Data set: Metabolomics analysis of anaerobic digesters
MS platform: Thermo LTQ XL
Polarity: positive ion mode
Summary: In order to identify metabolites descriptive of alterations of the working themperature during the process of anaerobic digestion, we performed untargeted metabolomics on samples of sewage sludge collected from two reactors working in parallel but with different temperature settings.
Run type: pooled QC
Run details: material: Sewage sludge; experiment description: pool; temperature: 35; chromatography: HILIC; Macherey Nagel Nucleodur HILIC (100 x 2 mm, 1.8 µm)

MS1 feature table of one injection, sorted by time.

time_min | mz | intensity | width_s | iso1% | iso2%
16.31 | 286.121 | 2.0e4 | 25 | - | -
16.32 | 220.021 | 1.6e4 | 19 | - | -
16.34 | 202.019 | 1.1e4 | 58 | - | -
16.34 | 81.520 | 8.6e3 | 8 | - | -
16.34 | 217.104 | 7.8e3 | 15 | - | -
16.35 | 165.109 | 3.0e5 | 4 | - | -
16.35 | 178.125 | 3.1e4 | 45 | - | -
16.35 | 90.525 | 1.2e4 | 10 | - | -
16.35 | 141.113 | 1.1e4 | 22 | - | -
16.35 | 89.071 | 9.9e3 | 8 | - | -
16.37 | 463.303 | 1.8e4 | 14 | - | -
16.37 | 77.071 | 1.5e4 | 15 | - | -
16.37 | 277.477 | 1.2e4 | 12 | - | -
16.38 | 158.986 | 2.0e4 | 12 | - | -
16.40 | 98.975 | 2.3e4 | 10 | - | -
16.40 | 237.944 | 1.9e4 | 8 | - | -
16.40 | 158.153 | 8.7e3 | 11 | - | -
16.40 | 200.032 | 8.2e3 | 8 | - | -
16.41 | 158.996 | 2.2e5 | 29 | - | -
16.41 | 414.954 | 2.2e4 | 28 | - | -
16.41 | 356.472 | 1.5e4 | 9 | - | -
16.41 | 206.992 | 1.4e4 | 74 | - | -
16.41 | 99.092 | 9.2e3 | 11 | - | -
16.43 | 165.109 | 3.2e5 | 15 | - | -
16.43 | 104.107 | 1.6e4 | 15 | - | -
16.43 | 449.217 | 1.2e4 | 7 | - | -
16.43 | 193.143 | 1.1e4 | 42 | - | -
16.43 | 267.172 | 1.0e4 | 25 | - | -
16.43 | 207.489 | 7.9e3 | 5 | - | -
16.44 | 164.080 | 2.0e4 | 36 | - | -
16.44 | 138.938 | 1.2e4 | 68 | - | -
16.44 | 257.968 | 7.8e3 | 9 | - | -
16.46 | 164.107 | 7.6e4 | 9 | - | -
16.46 | 200.019 | 2.2e4 | 8 | - | -
16.46 | 164.140 | 1.8e4 | 12 | - | -
16.46 | 358.367 | 8.3e3 | 21 | - | -
16.49 | 256.950 | 1.0e4 | 6 | - | -
16.52 | 163.132 | 9.4e3 | 31 | - | -
16.53 | 158.012 | 1.3e5 | 71 | - | -
16.53 | 287.117 | 1.2e5 | 29 | - | -
